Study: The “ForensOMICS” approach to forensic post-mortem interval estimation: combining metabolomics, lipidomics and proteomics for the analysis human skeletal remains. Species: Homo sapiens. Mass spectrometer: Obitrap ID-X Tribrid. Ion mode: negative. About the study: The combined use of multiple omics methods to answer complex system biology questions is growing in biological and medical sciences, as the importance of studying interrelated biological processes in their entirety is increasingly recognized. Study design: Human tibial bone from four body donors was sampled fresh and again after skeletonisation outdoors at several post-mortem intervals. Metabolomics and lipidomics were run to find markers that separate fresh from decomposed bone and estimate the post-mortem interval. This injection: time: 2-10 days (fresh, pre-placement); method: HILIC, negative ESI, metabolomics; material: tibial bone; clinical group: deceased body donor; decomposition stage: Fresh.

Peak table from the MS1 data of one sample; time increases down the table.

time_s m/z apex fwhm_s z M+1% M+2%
265 845.573 8.7e4 27 - - -
266 771.560 6.9e4 17 - - -
267 783.467 7.6e4 17 1 55 -
267 947.640 4.8e4 9 1 57 -
268 846.578 6.8e4 18 - - -
269 973.657 5.7e4 18 1 64 -
269 729.550 1.8e5 25 - - -
269 659.463 1.1e5 15 1 54 34
269 746.541 8.6e4 27 - - -
269 872.592 4.8e4 27 - - -
270 772.557 9.0e4 31 - - -
271 649.466 5.5e4 14 1 55 -
271 871.589 7.0e4 27 - - -
272 686.482 2.1e5 19 - - -
272 807.470 1.8e5 18 - - -
272 683.464 1.7e5 19 - - -
272 730.553 8.7e4 25 - - -
272 823.552 4.5e4 26 - - -
274 1153.717 5.0e4 6 1 65 -
274 685.477 1.9e5 21 - - -
274 687.483 9.4e4 16 - - -
275 849.568 5.0e4 20 - - -
276 593.404 1.4e5 6 1 41 -
276 782.584 1.4e5 17 1 34 -
278 809.483 1.1e5 19 1 53 -
278 751.534 4.4e4 7 1 55 -
278 745.538 7.1e4 28 - - -
278 771.515 6.4e4 7 1 37 -
279 619.307 6.7e4 6 1 43 -
279 987.704 5.4e4 21 - - -
279 522.321 4.4e4 5 - - -
279 724.542 3.9e4 14 - - -
280 678.501 1.0e5 19 1 33 -
281 808.472 9.1e4 19 - - -
282 677.497 2.2e5 22 - - -
282 636.458 5.3e4 6 - - -
282 361.124 4.3e4 22 - - -
282 719.515 3.9e4 47 - - -
283 893.594 4.4e4 20 - - -
283 986.681 4.3e4 39 - - -
283 705.516 7.7e4 6 1 49 -
284 999.671 5.5e4 16 - - -
284 848.591 5.2e4 15 - - -
285 931.686 4.0e4 26 - - -
286 461.305 4.2e4 6 - - -
286 1027.760 4.6e4 11 - - -
286 845.612 3.9e4 10 - - -
287 825.569 6.2e4 23 1 69 -
287 780.566 4.8e4 19 - - -
288 611.450 7.5e4 6 1 48 -
288 817.617 6.5e4 19 1 54 -
288 675.482 5.1e4 17 - - -
288 871.650 4.7e4 13 1 49 -
290 681.493 4.5e4 11 - - -
291 787.570 1.3e5 14 1 47 -
291 772.375 9.4e4 108 - - -
291 725.554 6.8e4 5 1 40 -
292 957.701 4.0e4 14 - - -
292 683.312 4.0e4 24 - - -
293 461.362 8.9e4 6 1 39 -
295 1022.718 2.2e5 37 - - -
295 1011.691 1.5e5 104 - - -
295 863.583 1.1e5 13 - - -
295 851.584 7.1e4 24 1 68 -
295 968.668 6.8e4 55 - - -
295 827.585 6.8e4 19 - - -
295 773.376 6.6e4 108 - - -
295 805.583 5.2e4 12 - - -
295 639.482 3.8e4 10 - - -
295 895.610 7.3e4 46 - - -
296 737.555 1.6e5 13 1 55 12
296 859.592 5.5e4 16 - - -
296 723.539 7.4e4 28 - - -
296 1043.694 4.1e4 10 - - -
298 864.585 5.8e4 23 - - -
298 833.573 5.7e4 19 - - -
299 643.476 2.1e5 16 - - -
299 633.448 4.5e4 9 - - -
299 844.571 3.8e4 17 - - -
299 921.627 5.8e4 25 1 84 -
300 644.478 1.1e5 17 - - -
300 858.595 6.3e4 17 - - -
300 813.585 5.3e4 7 1 57 -
301 966.650 4.6e4 64 - - -
302 1037.708 1.2e5 63 1 72 -
302 839.586 9.0e4 23 - - -
302 673.523 8.9e4 7 1 40 -
302 455.248 8.1e4 174 - - -
302 793.612 6.5e4 19 - - -
302 609.450 6.5e4 6 1 39 -
302 985.677 6.0e4 44 - - -
302 984.662 4.2e4 27 - - -
302 1057.771 3.9e4 28 - - -
302 857.593 8.0e4 17 - - -
302 889.600 7.8e4 16 1 58 -
302 642.485 6.7e4 5 - - -
303 831.633 1.1e5 20 1 54 -
303 943.659 4.1e4 41 - - -
303 761.548 7.0e4 7 - - -
304 865.601 7.7e4 27 - - -
305 637.466 6.8e4 11 - - -
305 598.284 4.0e4 5 - - -
306 847.588 1.5e5 16 1 62 -
306 1111.874 4.0e4 8 - - -
306 915.575 5.6e4 11 1 51 -
306 820.566 5.2e4 12 - - -
308 967.665 9.8e4 41 - - -
308 840.587 4.8e4 21 - - -
308 919.648 4.2e4 13 1 71 -
309 941.648 4.3e4 21 - - -
310 894.203 1.2e5 6 - - -
310 868.184 7.6e4 6 - - -
310 867.184 7.9e4 6 - - -
311 869.182 9.3e4 6 1 64 36
312 895.203 1.0e5 6 1 86 39
312 846.578 4.2e4 17 - - -
312 873.605 1.7e5 13 1 52 -
312 841.598 8.0e4 15 1 71 -
312 663.483 7.0e4 15 1 47 -
312 941.591 6.1e4 7 - - -
312 889.663 5.1e4 8 - - -
312 824.593 4.4e4 30 - - -
312 1031.727 3.9e4 9 1 71 -
314 751.570 2.2e5 26 1 52 -
314 1049.719 7.7e4 9 1 68 -
314 665.497 6.3e4 8 - - -
314 1077.703 4.2e4 59 - - -
315 627.482 1.6e5 14 1 36 -
315 1017.682 7.1e4 51 - - -
316 757.560 6.5e4 14 1 58 -
316 866.601 6.1e4 40 - - -
317 1067.794 5.8e4 26 - - -
317 659.508 5.7e4 7 - - -
318 787.520 2.2e5 7 1 50 -
318 923.494 5.5e4 6 - - -
318 459.325 4.6e4 5 - - -
318 855.506 1.0e5 7 1 51 -
319 673.523 1.0e5 8 1 45 -
319 873.666 4.3e4 10 1 58 -
319 598.458 5.6e4 7 - - -
320 625.466 5.4e4 9 - - -
321 783.469 8.6e4 9 1 57 -
321 370.159 4.3e4 218 - - -
321 659.464 1.8e5 12 1 43 37
321 559.345 1.3e5 145 - - -
321 1179.734 1.0e5 6 1 99 22
321 896.611 6.5e4 48 - - -
321 1063.724 5.1e4 29 - - -
321 517.298 4.9e4 40 1 42 -
321 870.594 4.7e4 30 - - -
321 933.702 4.2e4 34 1 61 -
322 993.682 2.1e5 77 1 71 -
322 879.616 1.5e5 23 - - -
322 1062.711 4.7e4 75 - - -
323 802.587 5.8e4 20 - - -
324 763.495 5.7e4 11 - - -
324 759.538 5.2e4 12 - - -
324 1044.696 4.0e4 28 - - -
325 699.539 1.5e5 7 1 39 -
325 687.482 1.5e5 17 - - -
325 652.485 1.2e5 14 - - -
325 1059.694 4.2e4 32 - - -
325 734.520 5.8e4 8 - - -
325 748.556 5.1e4 7 - - -
326 689.498 7.2e4 9 - - -
326 1068.798 4.5e4 22 - - -
327 813.535 2.2e5 7 1 52 21
327 809.485 1.7e5 14 1 60 -
327 881.522 8.6e4 7 1 44 -
327 877.601 8.3e4 22 1 67 -
327 819.633 5.7e4 13 - - -
327 1061.708 5.3e4 59 - - -
327 605.476 4.8e4 8 - - -
327 765.549 4.8e4 9 - - -
327 950.658 4.7e4 42 - - -
327 949.508 4.6e4 6 1 56 -
327 747.515 4.1e4 5 1 72 -
327 735.520 4.1e4 3 - - -
327 713.502 1.8e5 14 - - -
327 737.518 5.0e4 12 - - -
327 688.484 5.0e4 18 - - -
327 1191.766 4.1e4 8 1 75 -
328 835.532 4.7e4 6 1 63 -
330 479.372 1.3e5 6 1 30 -
330 992.666 9.4e4 23 - - -
330 645.468 4.1e4 30 - - -
331 975.673 2.4e5 22 1 62 -
331 446.375 7.2e4 6 1 34 -
331 949.656 7.0e4 50 - - -
331 903.617 6.8e4 15 1 65 -
331 751.533 6.3e4 11 - - -
331 782.583 5.9e4 9 - - -
331 709.524 5.9e4 9 1 40 -
331 739.533 5.3e4 13 - - -
331 965.646 5.3e4 7 - - -
331 767.474 4.5e4 16 1 54 -
331 725.518 4.1e4 10 - - -
331 899.636 5.6e4 40 - - -
331 482.331 4.7e4 92 - - -
333 1048.732 4.1e4 21 - - -
334 1018.682 1.1e5 14 - - -
334 793.490 8.2e4 7 - - -
334 991.665 7.6e4 84 - - -
334 840.619 6.0e4 6 - - -
334 893.632 5.8e4 57 1 64 -
334 785.555 5.3e4 8 - - -
334 672.487 4.0e4 4 - - -
336 811.591 7.6e4 52 - - -
336 1031.724 4.8e4 19 - - -
336 794.493 4.2e4 12 1 57 -
336 926.659 3.9e4 72 - - -
336 753.549 1.8e5 7 1 45 -
336 721.523 5.3e4 8 1 53 -
336 600.470 3.8e4 7 - - -
337 406.269 5.8e4 74 - - -
337 641.453 5.1e4 10 - - -
338 668.472 1.0e5 10 - - -
338 599.466 7.1e4 7 - - -
338 819.559 5.5e4 6 - - -
338 513.333 5.2e4 5 - - -
338 715.515 4.7e4 15 - - -
338 849.643 4.2e4 19 - - -
338 611.465 4.0e4 5 - - -
339 827.587 9.4e4 23 1 73 -
339 923.641 5.8e4 40 1 83 -
339 543.436 4.6e4 5 - - -
339 812.594 4.5e4 34 1 44 -
339 516.417 3.9e4 5 - - -
339 526.446 1.4e5 6 1 34 -
339 445.258 1.3e5 173 - - -
339 777.549 6.4e4 20 - - -
339 835.532 4.2e4 6 - - -
340 769.581 4.7e4 12 1 39 -
340 779.565 1.8e5 15 1 59 -
341 858.609 3.9e4 15 - - -
342 853.601 1.3e5 32 - - -
342 755.561 4.0e4 10 - - -
342 757.581 3.9e4 26 - - -
343 793.580 8.1e4 18 1 51 -
343 735.540 7.1e4 16 1 64 -
344 721.548 2.2e5 6 1 48 -
344 838.610 7.9e4 38 - - -
344 582.878 6.4e4 151 - - -
344 943.664 4.3e4 40 - - -
344 703.513 1.8e5 8 1 52 -
344 694.488 1.3e5 11 - - -
344 446.904 1.1e5 209 - - -
344 514.891 9.9e4 163 - - -
344 854.603 9.5e4 21 - - -
344 409.309 8.6e4 5 1 36 -
344 986.695 8.1e4 33 - - -
344 667.469 8.0e4 11 - - -
344 791.475 4.2e4 13 - - -
345 569.452 5.8e4 6 - - -
345 723.540 4.1e4 18 - - -
346 552.461 2.1e5 5 1 30 -
346 795.596 1.9e5 25 - - -
346 542.432 6.6e4 5 - - -
347 819.597 1.1e5 18 1 50 -
347 810.614 6.3e4 13 - - -
347 666.439 4.1e4 6 - - -
348 781.580 1.8e5 7 1 57 -
348 850.641 8.3e4 7 - - -
348 803.565 7.2e4 13 1 56 -
348 922.667 4.4e4 12 - - -
348 841.615 2.2e5 7 1 54 15
348 421.279 4.6e4 65 - - -
349 1039.725 1.2e5 29 - - -
349 845.576 7.1e4 20 - - -
350 835.532 6.8e4 6 - - -
350 667.513 4.7e4 11 - - -
350 958.668 4.6e4 7 - - -
350 957.663 4.4e4 39 - - -
351 796.600 1.1e5 21 - - -
351 691.535 8.0e4 52 - - -
351 833.650 8.3e4 16 1 60 -
351 940.714 7.3e4 23 - - -
351 684.338 4.0e4 58 - - -
352 805.580 2.2e5 9 1 55 -
352 897.626 1.3e5 22 - - -
352 1040.727 8.2e4 31 - - -
353 869.522 7.9e4 6 1 53 -
353 641.453 4.9e4 8 1 41 -
353 877.640 4.9e4 10 - - -
353 885.547 1.9e5 6 1 55 16
353 985.691 1.1e5 39 - - -
353 652.485 5.7e4 7 - - -
353 773.556 4.7e4 8 - - -
353 937.510 4.2e4 5 - - -
354 872.606 4.6e4 25 - - -
355 651.482 1.3e5 7 - - -
355 808.637 1.3e5 10 1 20 -
355 970.684 1.0e5 44 - - -
355 898.628 7.4e4 29 - - -
355 606.322 5.0e4 57 - - -
355 785.485 4.3e4 16 1 60 -
356 855.616 1.9e5 15 1 55 -
356 645.485 1.0e5 6 1 46 31
356 668.473 8.8e4 11 - - -
356 739.571 1.3e5 12 1 53 -
356 939.710 1.2e5 22 - - -
356 745.548 1.1e5 7 1 56 -
356 725.555 4.6e4 11 1 56 -
356 663.478 3.9e4 8 - - -
357 661.480 1.1e5 8 - - -
358 831.597 1.1e5 17 1 63 -
358 1013.707 1.8e5 73 1 75 -
358 639.482 1.5e5 5 1 34 -
358 729.529 1.3e5 7 1 69 -
358 880.619 1.0e5 31 - - -
358 667.469 8.1e4 8 - - -
358 791.475 5.7e4 8 - - -
358 957.707 4.4e4 25 - - -
359 969.681 1.7e5 45 - - -
359 881.632 1.6e5 20 - - -
359 1032.737 4.1e4 9 - - -
359 694.488 1.3e5 8 1 33 -
359 753.584 1.0e5 8 1 54 -
359 767.593 9.3e4 12 1 25 -
359 845.612 6.7e4 21 - - -
359 1091.720 6.3e4 19 - - -
359 1065.701 6.2e4 18 - - -
359 747.562 5.1e4 8 1 62 -
360 857.616 7.0e4 13 1 56 -
360 906.635 5.5e4 38 - - -
360 895.648 4.6e4 13 - - -
360 683.536 8.8e4 8 - - -
360 783.596 5.1e4 12 1 49 -
362 600.300 9.4e4 5 1 41 67
362 611.466 8.7e4 6 1 43 -
362 759.565 7.5e4 9 1 45 -
362 795.506 5.0e4 10 1 62 -
362 1075.723 7.4e4 25 - - -
362 560.347 5.1e4 158 - - -
363 369.157 1.5e5 289 - - -
363 824.631 1.0e5 13 - - -
363 761.555 9.1e4 15 - - -
363 861.642 6.5e4 9 - - -
364 831.548 7.6e4 6 1 48 -
365 667.512 7.9e4 6 - - -
365 1049.706 5.8e4 21 1 77 -
365 1136.652 4.5e4 5 - - -
365 809.612 2.2e5 8 1 43 -
365 598.503 2.1e5 7 1 35 -
365 921.664 1.7e5 11 1 61 28
365 781.609 1.2e5 10 1 20 -
365 775.571 1.2e5 10 1 56 -
365 905.632 9.4e4 69 - - -
365 747.540 6.1e4 5 1 50 -
365 835.590 5.9e4 64 - - -
365 615.494 5.5e4 8 - - -
365 891.616 5.1e4 31 - - -
365 861.547 4.7e4 4 1 56 -
365 1092.723 4.2e4 26 - - -
366 823.627 1.8e5 12 - - -
366 588.474 6.8e4 8 1 43 35
366 712.481 5.4e4 6 - - -
366 1076.726 5.1e4 22 - - -
366 922.612 4.9e4 6 - - -
366 1047.689 4.2e4 5 - - -
368 688.498 1.7e5 19 1 38 -
368 860.591 4.4e4 15 - - -
368 662.483 4.3e4 9 - - -
368 692.538 4.1e4 36 - - -
368 1019.699 2.1e5 73 1 80 -
368 825.606 1.2e5 25 1 68 -
368 787.571 9.6e4 10 - - -
368 968.221 9.0e4 5 1 94 70
368 941.202 8.2e4 5 1 68 104
368 877.638 3.9e4 9 - - -
368 1027.755 3.8e4 8 - - -
369 639.482 8.3e4 5 1 37 -
369 845.574 7.6e4 6 1 53 -
369 794.616 4.6e4 17 - - -
370 788.575 4.4e4 13 - - -
370 735.540 4.9e4 6 1 75 -
370 946.667 4.8e4 42 - - -
370 700.532 4.0e4 19 - - -
371 705.529 1.3e5 14 1 50 -
371 952.675 9.0e4 23 - - -
371 859.588 6.5e4 16 - - -
371 649.371 3.9e4 37 - - -
372 986.681 5.7e4 9 - - -
372 797.575 5.2e4 36 - - -
372 1095.695 4.1e4 21 - - -
372 714.514 1.4e5 19 1 45 -
372 540.461 1.1e5 6 1 37 -
372 871.591 7.0e4 13 1 54 -
372 530.432 4.7e4 5 - - -
373 687.495 1.5e5 19 - - -
373 811.500 6.5e4 7 1 48 -
373 699.529 1.5e5 20 - - -
373 951.672 1.1e5 32 - - -
373 919.648 6.4e4 14 - - -
373 807.559 4.3e4 7 - - -
373 923.640 4.3e4 14 - - -
374 1047.687 3.9e4 12 - - -
374 947.679 2.4e5 20 1 55 -
374 875.622 1.4e5 25 1 52 -
374 1012.693 1.3e5 36 - - -
